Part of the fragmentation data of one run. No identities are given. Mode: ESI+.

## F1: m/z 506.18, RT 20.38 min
235.207 10
281.161 6
282.209 4
283.136 6
309.209 16
327.192 100
337.171 9
369.315 4
387.193 3
411.194 5
416.990 5
421.291 9
445.211 7
447.296 5
451.298 5
463.214 4
464.139 3
471.377 21
475.423 5
477.290 8
478.223 14
479.228 8
487.321 11
488.542 24
489.179 24
490.414 8
491.204 4
492.159 5

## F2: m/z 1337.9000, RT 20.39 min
521.489 100
535.478 73
536.604 27
537.607 19
547.459 99
549.411 60
550.536 31
587.919 20
599.448 37
600.401 34
601.589 16
609.341 42
632.346 17
883.578 21
888.679 19
1058.137 28
1187.133 15
1196.726 21
1276.751 15
1279.076 16
1300.932 15
1301.861 30
1303.116 16
1304.820 22
1316.871 14
1317.956 58
1319.172 47
1319.968 40

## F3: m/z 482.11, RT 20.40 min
285.248 6
303.075 100
447.460 5
464.078 11
464.805 57

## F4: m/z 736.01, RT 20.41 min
341.291 9
433.258 11
456.096 10
469.499 11
545.490 38
546.782 24
547.514 81
549.511 10
565.655 10
573.425 9
593.552 24
607.533 11
643.340 35
661.244 13
663.416 45
665.384 9
675.159 24
676.279 26
677.483 9
689.417 9
690.620 12
692.599 10
698.263 19
704.406 13
716.788 100
717.588 67
718.357 63
719.171 65

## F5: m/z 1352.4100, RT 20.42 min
521.531 5
533.539 13
535.481 100
536.531 3
547.484 92
548.527 4
549.538 21
550.558 3
561.532 3
609.283 7
780.891 3
813.440 2
831.481 2
1251.065 3
1314.482 5
1315.435 4
1317.903 3
1321.006 7
1332.505 2
1333.511 6
1334.681 4

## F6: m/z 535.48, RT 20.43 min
149.061 23
163.210 9
177.171 6
187.075 5
237.180 100
251.261 5
258.227 14
293.300 10
461.553 19
463.360 9

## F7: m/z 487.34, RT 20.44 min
185.111 49
217.143 7
259.140 34
319.218 5
321.173 6
325.272 100
326.350 25
339.181 4
355.248 4
366.101 7
366.999 5
373.148 3
386.150 4
402.924 5
413.390 4
422.069 5
427.335 4
429.390 9
432.460 3
442.370 3
444.695 3
445.392 10
458.477 4
468.230 10
469.278 42
470.283 17
471.160 4
477.689 11

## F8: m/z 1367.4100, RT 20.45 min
521.466 9
545.461 11
547.458 100
548.507 60
549.491 67
550.475 41
799.422 25
800.418 12
801.490 7
803.484 5
813.400 13
817.389 24
818.439 13
819.433 27
821.289 71
823.469 10
826.480 8
827.483 18
828.444 14
829.491 5
831.279 10
844.527 6
845.445 26
846.360 8
1329.706 10
1330.470 7
1346.790 7
1347.694 6

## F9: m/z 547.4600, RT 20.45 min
150.019 3
163.196 3
173.142 5
185.032 4
195.081 5
221.179 5
235.178 13
237.240 100
238.251 13
250.944 5
257.074 18
293.362 22
312.924 16
409.243 7
411.062 9
473.491 12
474.674 17
491.577 6

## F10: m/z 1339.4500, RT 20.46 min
519.430 11
520.516 10
521.504 100
522.490 58
523.595 5
534.569 4
535.581 14
536.573 7
547.464 71
548.508 67
549.505 48
550.526 9
609.276 15
610.317 6
639.519 4
893.661 5
1085.751 8
1086.740 8
1111.684 5
1198.850 5
1252.916 4
1302.018 13
1302.761 9
1305.778 5
1308.579 6
1319.530 5
1320.549 6
1321.534 7

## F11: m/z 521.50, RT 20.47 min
147.128 6
149.150 19
151.029 6
153.100 31
157.904 7
158.959 14
163.114 40
166.976 9
173.225 4
175.224 11
177.062 29
193.078 38
209.141 9
211.125 100
219.158 64
229.116 8
282.063 4
284.119 16
293.281 57
309.063 12
478.519 17
493.103 21

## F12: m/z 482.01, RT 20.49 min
285.298 6
301.113 2
303.142 100
447.392 7

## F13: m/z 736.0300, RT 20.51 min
469.408 11
478.154 16
505.357 9
512.879 10
513.530 10
523.086 9
542.146 27
546.584 27
547.483 19
593.676 11
612.445 10
638.530 16
643.264 44
663.311 45
675.641 20
676.394 9
689.067 10
690.028 11
691.553 12
698.077 9
699.568 23
700.823 9
704.203 23
706.563 11
716.568 20
717.470 68
718.393 100
719.432 68

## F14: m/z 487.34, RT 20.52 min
181.070 4
185.066 65
202.978 7
244.901 4
259.046 26
260.076 5
275.095 5
287.321 9
298.250 4
323.290 6
324.182 4
325.276 100
326.260 9
336.370 7
367.198 17
371.085 11
372.411 5
386.199 3
393.160 4
407.300 5
428.235 5
433.378 3
440.439 6
441.336 13
452.115 5
468.241 13
469.320 52
470.089 8

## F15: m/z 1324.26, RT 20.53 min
494.386 5
507.512 3
521.418 12
522.506 14
523.594 4
535.581 10
536.495 4
547.505 4
549.382 16
550.560 13
609.291 27
749.959 4
990.076 3
1045.418 4
1090.006 4
1183.152 3
1189.926 7
1264.855 7
1266.183 6
1267.160 5
1278.679 3
1286.398 3
1287.589 4
1290.472 6
1304.593 6
1305.779 6
1306.882 4
1321.999 100

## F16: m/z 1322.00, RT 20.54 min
865.993 6
878.071 19
966.080 10
978.008 24
979.017 4
990.032 32
990.921 10
1070.038 8
1078.088 20
1078.988 21
1090.052 40
1091.058 15
1170.029 5
1189.970 100
1191.020 36
1209.093 5

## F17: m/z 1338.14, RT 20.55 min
519.483 17
521.443 90
523.455 2
533.517 6
535.563 12
545.532 2
547.498 100
549.394 17
550.529 2
599.408 2
600.409 4
609.230 3
754.940 2
781.187 3
799.412 5
817.336 4
883.622 3
1292.816 3
1300.538 4
1301.192 4
1317.916 2
1318.864 2

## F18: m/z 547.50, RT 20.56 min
153.153 14
166.927 3
181.083 3
191.048 7
195.124 3
217.250 7
219.201 18
237.253 100
257.066 3
279.890 5
455.181 4
503.559 13

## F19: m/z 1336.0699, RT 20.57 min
521.346 42
535.504 72
536.572 41
537.419 25
538.606 23
545.499 32
547.530 56
548.507 29
549.508 45
551.440 23
599.361 100
600.612 19
616.965 31
784.388 49
785.349 46
797.413 34
798.297 19
799.324 23
810.421 20
812.569 20
824.505 35
825.428 32
1276.765 24
1299.480 27
1302.507 28
1316.085 39
1317.083 32
1318.252 31

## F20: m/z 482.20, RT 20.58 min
285.257 6
301.207 5
302.330 17
303.140 100
447.389 7
463.124 3
463.979 20
464.842 66

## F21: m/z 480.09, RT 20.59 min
217.057 29
265.313 24
267.174 11
283.299 18
285.128 15
301.162 100
303.173 24
400.813 15
419.214 60
420.195 19
421.147 24
423.038 10
435.387 31
436.147 7
437.357 13
438.309 10
442.022 64
443.019 80
444.954 13
451.250 14
452.204 10
453.173 18
461.277 60
462.511 81
463.228 28
464.159 22
465.387 8
466.299 7

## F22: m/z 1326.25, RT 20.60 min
494.324 5
495.315 2
507.481 26
508.376 3
509.587 23
519.518 3
521.500 92
522.329 4
523.454 3
533.383 2
535.485 100
547.466 24
549.399 36
609.273 33
610.268 8
611.317 4
750.136 3
754.915 2
768.984 4
1185.073 2
1265.770 2
1266.938 3
1288.788 7
1289.589 4
1307.554 4
1324.140 2

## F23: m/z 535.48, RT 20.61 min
148.991 7
163.196 6
173.121 6
186.942 11
207.217 16
225.202 3
237.255 100
293.304 9
297.296 5
299.334 12
305.236 11
449.123 9
461.484 52
517.816 4
520.226 6

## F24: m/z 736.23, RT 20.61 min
433.254 5
487.283 3
541.023 3
542.076 8
547.505 100
593.485 4
599.571 6
605.386 3
620.700 4
638.503 5
643.420 20
649.363 3
658.472 3
663.432 31
675.038 6
676.110 9
677.175 9
678.084 4
679.607 3
689.141 5
690.532 8
700.520 4
701.510 6
702.664 3
716.858 9
717.565 19
718.602 67
719.531 22

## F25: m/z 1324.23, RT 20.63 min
507.484 8
519.405 4
521.475 13
522.413 10
533.396 4
535.517 13
536.621 4
547.468 5
549.500 15
550.538 14
551.555 3
609.256 29
749.931 3
977.986 3
1090.009 6
1167.515 3
1182.946 3
1183.759 5
1190.002 7
1191.020 3
1263.663 4
1264.997 6
1266.911 3
1290.515 3
1291.687 3
1304.342 3
1305.472 4
1321.982 100

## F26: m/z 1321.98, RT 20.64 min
745.950 2
754.066 3
765.907 7
767.928 2
858.044 5
865.755 6
867.127 4
878.111 19
879.024 3
958.086 2
966.024 2
970.048 2
978.062 27
979.036 7
990.028 37
991.169 9
1070.050 2
1077.988 29
1078.936 15
1080.095 4
1090.051 55
1090.935 9
1170.101 5
1189.958 100
1190.952 23
1192.141 8

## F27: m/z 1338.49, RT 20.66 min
519.469 20
521.466 88
522.442 2
523.503 5
533.518 8
535.577 8
545.487 4
547.473 100
548.474 3
549.468 19
754.990 2
780.561 2
781.266 2
799.393 7
800.558 3
817.317 10
818.389 3
843.447 3
883.545 6
1197.827 2
1300.879 5
1301.572 4
1304.713 3
1305.734 2
1319.022 4
1319.827 3
1320.436 2

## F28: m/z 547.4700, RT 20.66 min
165.047 6
166.995 6
177.196 14
195.075 8
200.999 2
219.233 14
227.076 6
237.093 100
238.240 19
238.996 4
274.921 6
285.258 6
293.229 14
294.298 3
313.383 8
341.373 5
391.401 3
455.394 3
473.396 24
474.670 3
491.208 7
520.280 5

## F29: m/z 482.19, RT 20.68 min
283.293 2
284.219 3
285.310 5
301.178 13
302.360 51
303.172 100
446.295 4
447.346 8
463.752 48
464.806 78

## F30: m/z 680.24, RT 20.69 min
485.254 6
491.341 3
535.223 8
536.413 3
537.332 3
567.177 3
568.356 3
577.176 4
595.339 3
605.468 4
606.103 3
617.381 3
618.388 3
619.199 9
619.991 4
623.329 10
624.352 3
636.053 5
637.292 3
642.291 5
643.335 3
647.457 5
649.404 3
653.431 3
661.322 100
662.510 32
663.485 83
678.517 31

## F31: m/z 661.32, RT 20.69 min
208.923 8
265.195 7
273.293 7
291.289 52
309.239 9
343.422 9
378.771 9
403.247 11
442.185 8
443.115 10
447.181 12
463.151 11
467.363 23
486.116 10
496.340 13
506.494 8
535.310 100
544.173 11
549.405 40
550.492 7
573.540 15
583.430 9
601.113 16
605.435 63
606.495 28
617.256 23
626.276 10
643.415 11

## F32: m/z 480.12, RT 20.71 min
283.246 14
301.199 100
419.188 2
442.008 3
443.126 2
445.257 11
461.434 5
462.767 71

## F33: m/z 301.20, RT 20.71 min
95.041 3
109.095 3
121.071 2
135.110 7
191.171 35
209.178 100
227.106 68
283.255 69

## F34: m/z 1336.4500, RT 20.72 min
519.593 55
520.690 14
521.547 94
522.610 14
535.653 54
545.554 100
546.555 12
547.527 77
548.481 16
549.597 56
599.400 55
798.342 13
799.517 19
811.462 16
817.325 15
883.476 22
1187.975 12
1196.887 20
1291.794 13
1298.263 12
1299.351 20
1302.481 11
1304.349 14
1305.028 14
1316.057 20
1317.038 21
1317.919 15
1318.704 20

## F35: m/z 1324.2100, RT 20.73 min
494.331 5
507.455 10
519.424 5
521.449 15
522.489 7
533.597 8
535.358 9
536.395 3
547.518 9
548.678 4
549.452 10
550.564 8
609.363 22
633.250 3
750.231 3
785.326 3
989.968 3
1045.091 5
1090.080 4
1189.965 8
1190.793 3
1264.989 6
1287.390 3
1290.484 7
1304.646 4
1305.784 5
1306.894 3
1322.000 100

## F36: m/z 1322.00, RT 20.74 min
460.998 2
746.100 6
753.936 4
758.170 2
767.100 4
837.328 3
865.960 4
878.017 24
879.173 5
957.774 2
959.116 5
978.077 23
989.851 27
991.101 3
1058.104 3
1078.296 21
1079.236 7
1090.035 47
1090.951 13
1190.075 100
1191.080 27
1302.009 2

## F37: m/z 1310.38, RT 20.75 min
507.546 23
519.429 29
521.536 100
522.466 36
535.557 35
536.526 33
547.456 21
549.574 26
550.496 19
609.264 42
1029.465 21
1031.511 32
1032.414 20
1153.042 23
1153.820 22
1154.925 19
1170.254 27
1171.635 19
1241.382 18
1269.161 20
1275.778 24
1276.584 27
1277.620 21
1278.410 28
1281.449 25
1290.721 74
1291.966 34
1293.053 20

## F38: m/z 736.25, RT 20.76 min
469.360 5
478.404 6
503.156 6
542.064 10
546.790 14
547.511 100
561.593 13
574.660 6
592.802 5
593.649 7
607.401 9
620.971 6
643.453 8
662.659 6
663.393 27
675.539 7
676.487 14
689.357 11
690.735 10
699.941 6
700.950 9
702.855 11
704.353 6
705.446 6
716.545 17
717.616 38
718.521 82
719.392 42

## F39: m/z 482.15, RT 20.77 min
263.076 4
283.215 5
284.294 6
285.288 6
301.176 25
302.299 67
303.163 100
346.917 2
421.323 5
423.350 3
436.350 4
438.227 2
443.038 3
446.434 7
447.303 5
462.111 3
462.978 6
463.755 76
464.885 73

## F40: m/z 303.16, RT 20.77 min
192.190 4
209.232 3
210.184 10
228.201 10
284.327 16
285.227 100

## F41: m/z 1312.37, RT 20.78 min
493.536 5
495.421 11
507.429 12
519.509 2
521.466 100
522.491 3
523.589 4
535.456 13
547.418 15
549.406 7
609.221 8
754.778 3
1116.439 2
1274.623 4
1275.432 2
1292.330 2
1293.425 3

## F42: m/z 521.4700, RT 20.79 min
149.017 3
167.020 2
173.135 2
193.236 7
211.187 23
219.183 9
237.209 100
269.260 3
275.164 3
293.286 7
447.423 18
494.100 3
495.147 5

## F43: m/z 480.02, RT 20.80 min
209.014 4
216.936 8
249.903 3
264.998 4
283.176 13
285.101 8
301.214 100
303.056 8
321.249 4
401.163 4
419.102 22
420.128 11
421.137 4
422.478 4
424.265 3
434.276 3
435.271 13
438.387 4
441.910 42
443.019 22
444.073 7
445.327 12
449.364 4
452.196 4
453.282 4
461.135 22
462.722 84
464.285 8

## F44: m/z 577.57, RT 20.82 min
173.039 3
187.231 4
203.253 4
205.236 4
215.102 8
219.168 7
221.231 9
223.086 5
233.228 7
237.248 21
239.189 22
247.272 34
263.179 4
265.232 100
266.143 9
321.272 18
322.230 3
334.364 6
335.395 5
388.253 6
466.382 7
485.775 4
502.865 8
503.650 24
519.512 3

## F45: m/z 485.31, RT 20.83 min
185.033 41
255.059 6
259.099 25
290.001 7
303.067 14
304.210 16
305.243 33
323.252 82
324.306 22
366.717 7
379.215 8
401.182 9
411.070 6
424.100 26
425.070 28
426.282 6
429.245 10
439.090 15
443.394 14
445.977 5
447.668 14
449.124 19
452.238 10
453.318 18
455.365 5
466.144 44
467.165 100
470.411 7

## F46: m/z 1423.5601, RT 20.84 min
866.053 2
977.979 3
979.002 2
1089.917 5
1190.052 10
1191.141 2
1228.684 3
1290.053 13
1291.138 2
1314.933 2
1323.803 3
1324.854 3
1362.446 3
1372.463 3
1376.355 2
1385.587 7
1386.886 2
1387.826 2
1390.536 2
1391.445 2
1396.864 4
1404.225 7
1405.119 3
1406.218 3
1421.998 100

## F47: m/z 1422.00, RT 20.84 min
647.272 5
654.106 6
766.124 3
774.229 3
865.993 12
878.095 11
958.042 4
965.844 11
967.228 4
978.224 31
1057.883 3
1077.925 23
1078.573 8
1079.459 4
1090.022 70
1091.172 6
1177.770 8
1178.572 6
1179.212 3
1190.020 74
1191.118 17
1242.787 4
1269.611 5
1289.969 100
1290.806 15
1291.422 3
1292.067 4
1308.168 4

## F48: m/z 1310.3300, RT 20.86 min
493.436 19
519.463 88
521.560 100
522.537 13
535.119 18
535.731 15
536.497 13
547.574 26
549.522 16
609.124 14
625.305 14
754.728 12
1030.448 12
1031.250 16
1032.433 16
1154.280 12
1160.000 14
1169.158 21
1249.714 24
1266.656 13
1271.365 13
1273.763 12
1276.038 21
1280.176 26
1282.094 18
1287.118 12
1290.485 45
1291.812 41

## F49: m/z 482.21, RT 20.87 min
227.143 8
242.305 9
263.180 12
297.039 13
301.174 33
302.246 59
396.797 13
397.928 17
421.279 33
422.138 10
422.920 8
424.458 8
435.766 15
436.515 11
440.248 8
443.058 11
446.208 15
450.327 8
451.429 13
454.144 12
455.336 8
463.325 82
464.115 100
465.247 30
466.264 12
467.173 9
468.194 8
480.581 8

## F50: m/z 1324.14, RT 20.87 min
507.450 13
509.578 6
519.480 19
521.457 21
522.447 5
533.529 11
535.479 15
545.575 6
546.947 4
547.623 14
549.423 10
609.256 9
785.400 4
803.447 4
817.461 5
1044.329 4
1090.042 5
1183.091 5
1190.018 10
1190.981 4
1261.687 3
1266.995 4
1290.743 6
1303.675 3
1304.569 6
1305.709 6
1306.644 4
1321.973 100

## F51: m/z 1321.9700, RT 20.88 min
434.035 5
666.762 3
745.943 3
755.025 2
777.961 8
866.143 9
866.950 4
877.912 20
879.141 2
954.431 2
958.109 6
966.220 7
967.282 4
977.944 5
979.123 3
989.980 13
990.927 3
1059.063 4
1078.042 25
1079.006 5
1090.006 30
1090.906 17
1169.973 3
1189.918 100
1190.996 22
1191.891 5
1207.975 3

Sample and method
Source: Prochlorococcus marinus
MS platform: LTQ XL
Study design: Total lipid extract of a Prochlorococcus marinus MIT 9215 culture profiled for intact polar lipids in positive ion mode. Single run, no comparison groups.
Preparation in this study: Total lipid extract of culture; LTQ XL mass spectrometry, positive ion mode.
Material: culture cells
Strain: MIT 9215
Extract: total lipid extract
Method: LTQ XL, positive mode
Data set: Prochlorococcus marinus str. MIT 9215 TLE positive mode
Keywords: Cyanobacteria, intact polar lipids, Prochlorococcus
